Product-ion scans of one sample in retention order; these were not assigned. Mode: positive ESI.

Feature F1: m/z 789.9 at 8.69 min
(789.5) 100
(226.9) 26
(242.9) 9
(356.9) 8
(284.0) 8
(379.9) 8
(424.9) 7
(279.9) 7
(409.2) 7
(721.5) 7
(771.8) 7
(621.9) 7
(630.3) 7
(326.9) 7
(453.5) 7
(721.3) 7
(722.7) 7
(123.0) 6

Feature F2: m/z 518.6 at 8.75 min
(518.3) 100
(518.8) 59
(516.4) 49
(298.2) 39
(236.1) 36
(421.0) 36
(515.9) 36
(184.9) 35
(450.8) 35
(391.3) 32
(281.1) 31
(335.3) 27
(448.2) 27
(493.8) 26
(515.3) 26
(323.2) 25
(336.9) 25
(475.3) 25

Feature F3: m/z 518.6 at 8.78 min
(518.3) 100
(516.4) 55
(515.4) 49
(518.8) 35
(297.0) 31
(285.3) 29
(242.9) 29
(518.5) 28
(507.8) 27
(349.6) 27
(518.9) 27
(69.8) 26
(227.0) 26
(476.2) 25
(236.2) 25
(386.2) 25
(516.8) 24
(356.8) 23

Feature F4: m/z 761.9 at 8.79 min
(761.5) 100
(82.7) 8
(507.8) 7
(673.1) 7
(202.7) 7
(362.9) 7
(200.9) 6
(761.8) 6
(169.5) 6
(729.4) 6
(754.8) 6
(622.8) 6
(174.9) 6
(467.5) 6
(290.9) 6
(434.9) 5
(624.8) 5
(288.9) 5

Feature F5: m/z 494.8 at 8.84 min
(494.6) 100
(226.9) 43
(288.9) 17
(294.9) 10
(356.9) 9
(347.9) 8
(492.5) 8
(222.1) 8
(452.0) 7
(220.9) 7
(456.0) 7
(290.0) 7
(135.1) 6
(349.2) 6
(144.1) 6
(213.4) 6
(451.4) 6
(360.0) 6

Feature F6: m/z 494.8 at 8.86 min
(494.6) 100
(226.9) 33
(288.9) 14
(387.9) 12
(133.1) 11
(464.3) 11
(489.8) 10
(167.8) 10
(494.7) 10
(270.3) 9
(356.1) 9
(381.3) 9
(220.9) 9
(277.2) 9
(192.4) 9
(332.0) 8
(362.9) 8
(493.2) 8

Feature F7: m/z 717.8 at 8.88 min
(717.5) 100
(320.9) 7
(447.9) 6
(187.2) 6
(453.2) 6
(159.0) 6
(220.9) 6
(623.3) 6
(336.9) 6
(227.0) 6
(447.9) 6
(715.3) 6
(214.9) 5
(509.6) 5
(444.9) 5
(687.6) 5
(431.9) 5
(504.8) 5

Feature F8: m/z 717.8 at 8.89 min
(717.5) 100
(226.9) 6
(244.9) 4
(430.9) 4
(288.9) 4
(279.2) 4
(484.2) 4
(632.3) 4
(242.9) 4
(306.9) 4
(495.5) 3
(663.8) 3
(703.0) 3
(232.0) 3
(630.8) 3
(502.8) 3
(216.9) 3
(252.9) 3

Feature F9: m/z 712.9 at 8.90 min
(185.2) 100
(201.0) 63
(712.5) 60
(141.1) 57
(183.1) 52
(199.0) 52
(430.2) 49
(227.0) 46
(508.9) 46
(615.1) 46
(288.9) 45
(513.8) 45
(610.8) 45
(347.9) 43
(187.2) 42
(666.7) 42
(712.7) 31

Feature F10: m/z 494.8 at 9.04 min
(494.6) 100
(227.0) 16
(184.9) 15
(288.9) 12
(270.3) 9
(356.9) 9
(492.4) 8
(291.9) 8
(323.2) 7
(130.0) 7
(159.0) 7
(495.1) 7
(362.9) 6
(383.2) 6
(461.0) 6
(224.9) 6
(463.3) 6
(492.5) 6

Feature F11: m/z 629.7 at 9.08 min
(629.4) 100
(362.9) 11
(288.9) 8
(282.8) 6
(595.9) 6
(629.7) 5
(102.1) 5
(165.1) 5
(405.0) 5
(175.1) 5
(220.9) 5
(584.4) 5
(601.2) 5
(226.9) 4
(349.2) 4
(401.8) 4
(496.7) 4
(561.1) 4

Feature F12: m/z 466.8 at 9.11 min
(466.5) 100
(242.3) 4
(466.6) 4
(434.1) 3
(123.3) 3
(453.5) 3
(463.8) 2
(249.2) 2
(137.1) 2
(437.3) 2
(330.9) 2
(436.3) 2
(226.9) 2
(353.8) 2
(420.4) 2
(464.4) 2
(243.2) 2
(317.2) 2

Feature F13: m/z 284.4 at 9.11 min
(284.3) 100
(186.2) 6
(264.3) 6
(161.5) 6
(243.5) 4
(281.3) 4
(88.3) 4
(186.9) 4
(218.1) 4
(269.3) 4
(221.7) 4
(153.1) 4
(264.0) 4
(267.0) 3
(203.2) 3

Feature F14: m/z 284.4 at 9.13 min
(284.3) 100
(161.1) 8
(180.1) 8
(76.8) 7
(265.2) 7
(282.3) 6
(108.2) 6
(109.1) 6
(102.1) 6
(193.1) 6
(200.2) 6
(282.2) 6
(231.9) 5

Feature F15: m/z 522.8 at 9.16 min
(522.6) 100
(389.8) 2
(395.7) 2
(270.3) 2
(168.9) 2
(365.6) 2
(457.3) 2
(271.3) 2
(359.5) 2
(395.2) 1
(417.8) 1
(522.7) 1
(489.3) 1
(506.1) 1
(516.1) 1
(387.2) 1
(172.1) 1
(500.7) 1

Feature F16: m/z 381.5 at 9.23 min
(381.3) 100
(109.1) 17
(127.1) 9
(337.2) 8
(379.4) 8
(295.2) 7
(239.2) 7
(269.9) 7
(290.4) 6
(240.1) 6
(265.0) 6
(381.5) 6
(226.9) 6
(331.2) 6
(343.1) 6
(347.3) 6
(54.0) 5
(304.3) 5

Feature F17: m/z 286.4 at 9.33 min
(286.3) 100
(284.3) 11
(284.3) 7
(245.2) 5
(220.9) 4
(140.3) 4
(229.2) 4
(150.8) 4
(247.0) 4
(286.1) 4
(286.2) 4
(282.6) 4
(268.3) 3
(246.4) 3
(145.1) 3
(286.1) 3
(122.8) 3
(141.2) 3

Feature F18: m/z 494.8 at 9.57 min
(494.6) 100
(492.5) 24
(226.9) 16
(135.1) 9
(392.8) 8
(362.9) 8
(425.1) 7
(308.2) 7
(490.0) 7
(159.0) 7
(381.8) 7
(451.2) 7
(421.9) 6
(160.0) 6
(270.4) 6
(425.1) 6
(356.9) 6
(494.6) 5

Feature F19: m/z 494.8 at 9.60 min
(494.6) 100
(227.0) 19
(356.9) 12
(288.9) 11
(158.0) 10
(424.8) 8
(282.7) 8
(271.2) 8
(357.9) 7
(420.9) 7
(385.2) 7
(493.2) 7
(263.1) 6
(494.7) 6
(494.8) 6
(494.4) 6
(492.9) 6
(430.9) 6

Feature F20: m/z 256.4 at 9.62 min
(256.3) 100
(238.3) 9
(256.1) 9
(244.7) 9
(168.7) 8
(178.0) 7
(78.9) 7
(184.9) 7
(64.8) 6
(141.2) 6
(149.1) 6
(192.2) 6
(199.0) 6
(256.3) 6
(161.1) 6
(195.1) 6
(254.1) 6
(179.1) 6

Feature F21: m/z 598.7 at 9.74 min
(598.4) 100
(598.9) 57
(227.0) 27
(461.8) 10
(461.3) 10
(531.4) 10
(159.0) 9
(228.0) 9
(587.9) 9
(525.2) 8
(304.9) 8
(595.4) 8
(232.9) 8
(598.8) 7
(271.2) 7
(288.9) 7
(346.8) 7
(460.9) 7

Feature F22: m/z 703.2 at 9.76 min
(430.9) 100
(226.9) 30
(498.9) 20
(703.5) 18
(159.0) 15
(701.4) 14
(566.9) 13
(362.9) 13
(93.8) 11
(355.9) 11
(294.9) 9
(318.9) 9
(622.7) 9
(201.0) 9
(341.2) 9
(699.7) 8
(466.5) 8
(434.0) 8

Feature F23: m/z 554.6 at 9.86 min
(554.4) 100
(554.9) 62
(551.9) 11
(543.4) 10
(227.0) 8
(543.9) 8
(159.0) 7
(541.9) 6
(551.6) 6
(552.4) 6
(420.9) 6
(552.4) 5
(141.0) 5
(552.9) 5
(493.4) 5
(351.9) 4
(393.2) 4
(232.1) 4

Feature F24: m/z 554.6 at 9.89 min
(554.9) 100
(554.4) 99
(227.0) 15
(352.9) 9
(552.4) 8
(346.3) 8
(445.8) 7
(431.4) 7
(330.9) 7
(552.9) 7
(555.0) 6
(395.3) 6
(301.2) 6
(552.3) 6
(524.4) 6
(493.6) 6
(486.9) 6
(552.6) 5

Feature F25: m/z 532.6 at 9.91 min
(532.4) 100
(532.9) 85
(227.0) 13
(362.9) 6
(530.4) 6
(298.2) 6
(489.8) 6
(176.1) 5
(130.0) 5
(213.1) 5
(297.8) 5
(322.1) 5
(469.1) 5
(518.8) 5
(288.9) 5
(398.9) 5
(404.9) 5
(530.5) 5

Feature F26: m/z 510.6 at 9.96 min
(510.3) 100
(508.6) 73
(510.8) 49
(232.1) 10
(510.6) 8
(507.8) 7
(499.9) 7
(507.3) 7
(306.9) 6
(510.5) 6
(471.8) 6
(507.3) 5
(310.9) 5
(490.9) 5
(394.2) 5
(508.8) 5
(499.4) 5
(254.1) 5

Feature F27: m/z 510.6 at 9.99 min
(510.3) 100
(508.6) 58
(510.8) 49
(499.4) 9
(510.5) 7
(489.8) 7
(510.6) 6
(499.3) 5
(166.3) 5
(272.7) 5
(276.1) 5
(354.2) 5
(309.9) 5
(382.2) 5
(241.9) 5
(442.9) 5
(507.8) 5
(254.2) 4

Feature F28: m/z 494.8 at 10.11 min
(494.6) 100
(226.9) 17
(492.6) 14
(243.3) 10
(159.0) 9
(256.3) 8
(492.3) 7
(362.9) 7
(242.3) 7
(267.2) 6
(381.3) 6
(91.0) 6
(431.1) 6
(478.5) 6
(244.3) 6
(299.2) 6
(428.9) 6
(453.8) 6

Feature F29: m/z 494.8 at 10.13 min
(494.6) 100
(226.9) 15
(492.5) 9
(356.9) 7
(205.7) 6
(263.2) 6
(232.1) 6
(492.5) 6
(288.9) 5
(357.1) 5
(424.9) 5
(210.1) 5
(471.2) 5
(177.0) 5
(446.3) 5
(228.2) 4
(405.1) 4
(474.5) 4

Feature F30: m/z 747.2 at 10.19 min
(709.4) 100
(711.4) 39
(710.4) 24
(159.0) 21
(200.9) 14
(746.8) 14
(226.9) 13
(677.5) 11
(744.8) 11
(521.2) 10
(310.8) 9
(693.4) 9
(242.3) 9
(346.8) 9
(472.9) 9
(745.4) 9
(198.0) 8
(551.4) 8

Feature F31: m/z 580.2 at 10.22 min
(306.9) 100
(226.9) 74
(316.9) 59
(580.4) 52
(298.8) 50
(577.9) 45
(184.9) 41
(579.9) 41
(358.1) 39
(239.2) 38
(389.2) 38
(576.4) 38
(379.9) 37
(465.2) 37
(580.4) 37
(571.4) 36
(447.9) 35
(446.9) 35

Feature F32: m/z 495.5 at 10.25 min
(495.3) 100
(495.6) 9
(226.9) 7
(362.9) 2
(288.9) 2
(495.8) 2
(159.0) 1
(430.9) 1
(243.3) 1
(435.4) 1
(494.0) 1
(495.5) 1
(294.9) 1
(467.8) 1
(493.6) 1
(457.1) 1
(91.0) 1
(327.1) 1

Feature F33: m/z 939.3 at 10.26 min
(466.5) 100
(467.5) 36
(227.0) 21
(413.3) 12
(468.5) 10
(242.9) 9
(362.9) 9
(463.5) 9
(495.3) 9
(466.6) 8
(522.6) 8
(545.9) 8
(159.0) 7
(292.9) 7
(216.5) 7
(566.9) 7
(306.9) 7
(846.7) 7

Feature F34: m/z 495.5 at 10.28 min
(495.3) 100
(495.6) 13
(226.9) 13
(159.0) 5
(493.6) 3
(362.9) 3
(492.5) 3
(105.9) 2
(495.6) 2
(226.9) 2
(430.9) 2
(288.9) 2
(495.8) 2
(455.1) 2
(242.3) 2
(294.9) 1
(453.8) 1
(91.0) 1

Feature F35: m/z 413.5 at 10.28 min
(413.3) 100
(411.3) 13
(410.5) 10
(411.5) 10
(195.1) 9
(281.3) 8
(109.1) 8
(199.4) 8
(215.0) 7
(240.3) 7
(296.2) 6
(59.0) 6
(372.2) 6
(301.1) 5

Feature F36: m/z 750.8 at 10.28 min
(709.4) 100
(710.4) 64
(711.4) 58
(712.4) 20
(747.9) 18
(227.0) 14
(413.3) 9
(250.1) 9
(713.4) 9
(694.3) 8
(288.9) 8
(548.5) 7
(156.6) 7
(693.4) 6
(632.4) 6
(708.6) 6
(315.1) 6
(475.0) 6

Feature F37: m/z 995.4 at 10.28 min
(522.6) 100
(523.6) 47
(227.0) 27
(524.6) 16
(159.0) 13
(523.3) 10
(908.3) 10
(244.9) 9
(320.9) 9
(388.9) 9
(806.3) 8
(453.0) 8
(522.3) 8
(216.9) 7
(350.0) 7
(467.6) 7
(231.1) 7
(415.3) 7

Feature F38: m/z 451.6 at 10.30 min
(451.4) 100
(413.3) 12
(449.2) 7
(313.2) 5
(414.3) 5
(384.7) 4
(451.9) 4
(134.1) 4
(183.0) 4
(166.7) 4
(390.6) 4
(317.9) 4
(71.4) 3
(135.0) 3
(282.0) 3
(408.8) 3
(150.0) 3
(449.1) 3

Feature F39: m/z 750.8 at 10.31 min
(709.4) 100
(710.4) 60
(711.4) 50
(712.4) 34
(693.3) 13
(713.4) 8
(746.8) 7
(747.8) 6
(227.0) 6
(555.5) 6
(695.3) 6
(694.3) 5
(174.0) 5
(288.9) 5
(324.1) 5
(362.9) 5
(712.5) 5
(347.8) 5

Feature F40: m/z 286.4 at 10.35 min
(284.3) 100
(286.3) 65
(266.3) 8
(193.5) 7
(144.1) 6
(267.3) 6
(231.0) 5
(157.1) 5
(220.9) 5
(149.0) 5
(284.2) 5

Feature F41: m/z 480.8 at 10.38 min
(480.5) 100
(147.4) 7
(298.3) 6
(245.1) 6
(373.2) 6
(382.8) 6
(315.2) 5
(463.5) 5
(413.3) 5
(439.7) 5
(454.2) 5
(481.0) 5
(66.1) 4
(442.4) 4
(184.9) 4
(226.9) 4
(293.2) 4

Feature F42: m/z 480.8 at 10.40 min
(480.5) 100
(342.8) 5
(133.1) 5
(243.3) 5
(228.3) 4
(413.3) 4
(477.2) 4
(210.1) 4
(218.9) 4
(237.3) 4
(479.2) 4
(242.3) 4
(166.1) 4
(330.9) 4
(226.9) 3
(270.3) 3
(480.6) 3
(447.1) 2

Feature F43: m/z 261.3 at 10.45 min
(261.1) 100
(258.3) 26
(259.3) 12
(98.7) 9
(221.0) 9
(232.9) 8
(97.1) 8
(176.1) 8
(189.0) 8
(259.1) 8
(133.0) 7
(136.1) 7
(245.9) 7
(185.1) 7
(240.2) 7
(244.9) 7
(259.2) 7
(117.6) 6

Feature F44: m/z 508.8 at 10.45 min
(508.6) 100
(371.2) 17
(227.0) 16
(306.9) 15
(296.2) 11
(374.8) 11
(259.1) 10
(184.9) 10
(443.1) 10
(249.3) 9
(404.1) 9
(346.8) 8
(474.3) 8
(237.1) 8
(434.9) 8
(284.8) 8
(371.8) 8
(270.3) 8

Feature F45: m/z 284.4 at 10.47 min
(284.3) 100
(243.9) 6
(266.3) 5
(282.3) 4
(130.1) 3
(284.1) 3
(220.8) 3
(66.0) 3
(220.0) 3
(174.1) 3
(217.1) 3
(151.1) 3
(274.4) 3
(149.7) 2
(235.2) 2
(261.0) 2
(186.9) 2
(212.1) 2

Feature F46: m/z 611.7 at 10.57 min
(611.4) 100
(611.9) 58
(608.9) 6
(227.0) 6
(612.0) 4
(159.0) 4
(252.9) 4
(608.9) 4
(611.6) 4
(430.9) 4
(540.9) 4
(442.9) 3
(472.9) 3
(609.5) 3
(609.3) 3
(499.2) 3
(524.8) 3
(609.4) 3

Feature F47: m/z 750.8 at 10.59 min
(709.4) 100
(711.4) 56
(710.4) 46
(712.4) 22
(713.4) 6
(750.4) 3
(711.5) 2
(159.0) 2
(695.4) 2
(226.9) 2
(693.3) 2
(694.4) 1
(655.3) 1
(714.0) 1
(333.1) 1
(749.0) 1
(430.9) 1
(653.3) 1

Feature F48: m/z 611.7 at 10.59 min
(611.4) 100
(611.9) 78
(272.2) 6
(200.9) 6
(600.9) 5
(148.1) 5
(133.0) 5
(216.9) 5
(336.9) 5
(400.1) 5
(577.3) 5
(157.0) 5
(378.9) 5
(117.1) 5
(238.2) 5
(184.9) 5
(298.9) 4
(417.3) 4

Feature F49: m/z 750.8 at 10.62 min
(709.4) 100
(711.4) 46
(710.4) 41
(712.4) 21
(713.4) 7
(693.4) 3
(750.4) 2
(226.9) 2
(695.3) 2
(694.4) 2
(747.9) 1
(746.8) 1
(711.5) 1

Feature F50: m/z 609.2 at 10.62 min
(226.9) 100
(609.4) 86
(201.0) 73
(606.7) 61
(311.9) 58
(609.3) 56
(472.9) 55
(578.4) 55
(602.4) 54
(404.9) 50
(184.9) 49
(514.2) 49
(576.9) 49
(573.8) 45
(282.3) 43
(573.4) 43
(436.6) 41
(566.6) 41

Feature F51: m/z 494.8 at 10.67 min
(494.6) 100
(226.9) 21
(492.6) 10
(294.9) 8
(362.9) 6
(270.3) 4
(283.2) 4
(357.1) 4
(75.1) 4
(428.1) 4
(469.3) 3
(252.1) 3
(158.8) 3
(210.1) 3
(447.3) 3
(292.0) 3
(276.2) 3
(288.9) 3

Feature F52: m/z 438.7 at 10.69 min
(438.5) 100
(371.2) 14
(151.1) 9
(396.3) 9
(378.9) 8
(400.2) 8
(436.5) 8
(438.4) 8
(374.9) 8
(305.1) 7
(401.3) 7
(306.9) 7
(406.7) 7
(288.9) 7

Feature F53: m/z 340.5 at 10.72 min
(340.4) 100
(308.9) 6
(212.2) 5
(184.9) 5
(340.2) 5
(225.2) 4
(303.3) 4
(135.0) 4
(263.1) 4
(340.3) 4
(159.1) 4
(257.1) 4
(313.7) 4
(338.2) 4
(338.3) 4

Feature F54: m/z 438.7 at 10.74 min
(438.5) 100
(371.2) 7
(148.9) 4
(400.2) 4
(436.5) 4
(305.2) 3
(330.2) 3
(91.0) 3
(356.2) 3
(160.0) 3
(435.9) 3
(321.9) 3
(357.1) 3
(369.2) 3

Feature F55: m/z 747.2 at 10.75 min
(709.4) 100
(710.4) 30
(711.4) 18
(693.3) 4
(694.4) 3
(746.8) 2
(653.3) 2
(430.9) 1
(655.3) 1
(695.4) 1
(712.4) 1
(654.3) 1
(710.5) 1
(540.9) 1

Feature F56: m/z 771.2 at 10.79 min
(226.9) 100
(430.9) 58
(498.9) 49
(362.9) 40
(566.9) 38
(159.0) 24
(702.9) 23
(634.9) 23
(771.5) 17
(228.0) 12
(771.6) 11
(608.9) 11
(351.5) 10
(769.5) 10
(401.9) 9
(294.9) 9
(636.1) 9
(706.0) 9

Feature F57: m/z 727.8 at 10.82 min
(685.4) 100
(727.5) 63
(686.4) 42
(687.4) 20
(252.9) 18
(226.9) 15
(522.6) 15
(592.8) 15
(659.6) 14
(524.8) 14
(320.9) 14
(159.0) 12
(277.2) 12
(284.9) 11
(320.8) 11
(253.9) 10
(388.8) 10
(185.9) 10

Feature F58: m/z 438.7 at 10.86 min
(438.5) 100
(214.3) 2
(372.2) 1
(315.2) 1
(436.3) 1
(349.7) 1
(371.2) 1
(225.1) 1
(227.0) 1
(215.3) 1
(438.7) 1
(190.9) 1
(243.9) 1
(320.9) 1
(438.3) 1
(306.9) 1
(371.2) 1
(406.2) 1

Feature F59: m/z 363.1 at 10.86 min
(227.0) 100
(159.0) 54
(363.2) 15
(361.2) 14
(361.1) 13
(363.3) 9
(363.2) 9
(225.2) 8
(229.0) 8
(361.2) 8
(363.2) 7
(249.2) 7
(360.3) 7
(317.1) 6
(163.1) 6
(228.0) 6
(320.9) 6
(361.3) 6

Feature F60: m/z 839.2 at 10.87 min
(226.9) 100
(430.9) 34
(566.9) 31
(702.9) 27
(294.9) 21
(362.9) 18
(770.8) 12
(499.9) 10
(256.2) 9
(172.1) 9
(634.9) 9
(703.9) 8
(174.9) 7
(228.0) 7
(229.0) 7
(633.0) 7
(839.6) 7
(354.8) 7

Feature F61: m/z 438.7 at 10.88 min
(438.5) 100
(214.2) 3
(371.2) 2
(436.5) 2
(315.2) 2
(372.3) 1
(82.4) 1
(376.7) 1
(219.0) 1
(243.3) 1
(274.4) 1
(159.0) 1
(242.9) 1
(257.6) 1
(329.7) 1
(227.0) 1
(306.9) 1
(438.6) 1

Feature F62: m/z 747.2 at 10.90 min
(709.4) 100
(710.4) 28
(711.4) 22
(693.4) 6
(159.0) 1
(694.4) 1
(695.3) 1
(226.9) 1
(712.4) 1
(746.8) 1

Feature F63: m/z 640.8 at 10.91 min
(640.4) 100
(640.9) 83
(159.0) 10
(226.9) 9
(136.1) 7
(633.0) 7
(638.0) 6
(427.2) 6
(619.6) 6
(641.1) 6
(272.2) 6
(273.2) 6
(364.3) 6
(76.5) 5
(265.3) 5
(638.3) 5
(201.0) 5
(231.2) 5

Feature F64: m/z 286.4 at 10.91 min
(286.3) 100
(284.3) 61
(284.3) 10
(220.0) 7
(216.9) 6
(266.0) 6
(284.2) 6
(205.2) 6
(127.0) 5
(247.1) 5
(266.3) 5
(286.2) 5
(111.1) 5

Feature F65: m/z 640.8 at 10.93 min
(640.4) 100
(640.9) 68
(227.0) 7
(641.0) 6
(176.0) 5
(324.6) 5
(640.5) 5
(640.6) 4
(184.9) 4
(636.9) 4
(349.3) 4
(424.1) 4
(638.7) 4
(218.9) 4
(296.3) 3
(442.9) 3
(641.1) 3
(443.9) 3

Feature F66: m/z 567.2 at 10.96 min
(227.0) 100
(362.9) 93
(430.9) 57
(294.9) 24
(159.0) 23
(431.9) 15
(523.3) 11
(228.0) 11
(184.9) 10
(226.3) 8
(431.0) 7
(228.0) 7
(532.3) 7
(160.0) 7
(497.4) 7
(198.8) 7
(311.6) 7
(327.9) 7

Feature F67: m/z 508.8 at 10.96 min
(508.6) 100
(441.3) 10
(287.8) 9
(414.8) 8
(439.2) 8
(227.0) 8
(442.3) 8
(223.4) 7
(390.2) 7
(159.0) 7
(464.8) 6
(160.0) 6
(371.2) 6
(505.3) 6
(256.3) 6
(308.9) 6
(440.2) 6
(507.3) 6

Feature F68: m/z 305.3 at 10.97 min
(305.2) 100
(303.1) 14
(303.7) 13
(273.6) 11
(262.9) 10
(121.7) 10
(130.1) 10
(239.9) 9
(218.3) 9
(121.1) 8
(207.0) 8
(240.2) 8
(303.1) 6

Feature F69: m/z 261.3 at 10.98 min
(261.1) 100
(259.1) 5
(259.2) 5
(183.7) 5
(259.3) 4
(181.0) 4
(179.0) 4
(182.9) 4
(258.3) 4
(261.0) 4
(241.2) 4
(91.0) 4
(176.2) 3
(261.0) 3
(81.2) 3
(171.6) 3
(73.0) 3
(199.0) 3

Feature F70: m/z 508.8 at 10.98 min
(508.6) 100
(374.2) 15
(371.2) 13
(507.3) 12
(506.6) 11
(441.3) 10
(227.0) 8
(508.7) 8
(453.8) 8
(159.0) 8
(489.8) 8
(198.2) 8
(343.3) 8
(162.6) 7
(240.2) 7
(259.2) 7
(282.3) 7
(184.9) 7

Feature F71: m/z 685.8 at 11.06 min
(685.4) 100
(683.4) 23
(227.0) 12
(362.9) 9
(200.9) 7
(159.0) 7
(243.2) 7
(616.6) 7
(163.9) 7
(284.3) 7
(345.8) 6
(667.4) 6
(683.6) 6
(386.9) 6
(320.9) 6
(541.2) 6
(560.8) 6
(663.8) 6

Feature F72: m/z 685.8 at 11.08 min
(685.4) 100
(683.4) 17
(226.9) 17
(362.9) 11
(685.6) 10
(619.6) 10
(498.9) 9
(502.5) 9
(616.6) 9
(620.5) 8
(571.4) 8
(683.3) 8
(637.5) 7
(682.4) 7
(409.1) 7
(521.1) 7
(572.8) 7
(683.0) 7

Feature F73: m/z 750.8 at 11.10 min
(709.4) 100
(711.4) 49
(710.4) 42
(712.4) 19
(693.4) 4
(713.4) 3
(750.4) 2
(226.9) 2
(695.3) 2
(430.9) 1
(653.3) 1
(709.5) 1
(747.9) 1
(694.4) 1

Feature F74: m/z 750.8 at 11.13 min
(709.4) 100
(711.4) 44
(710.4) 35
(712.4) 17
(713.4) 3
(750.4) 2
(226.9) 2
(693.4) 2

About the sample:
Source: Cyanobacteria
Instrument: maXis
Preparation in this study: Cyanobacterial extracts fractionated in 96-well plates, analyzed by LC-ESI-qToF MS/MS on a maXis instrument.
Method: LC-ESI-qToF MS/MS, maXis
Title: Cyanobacteria
Repository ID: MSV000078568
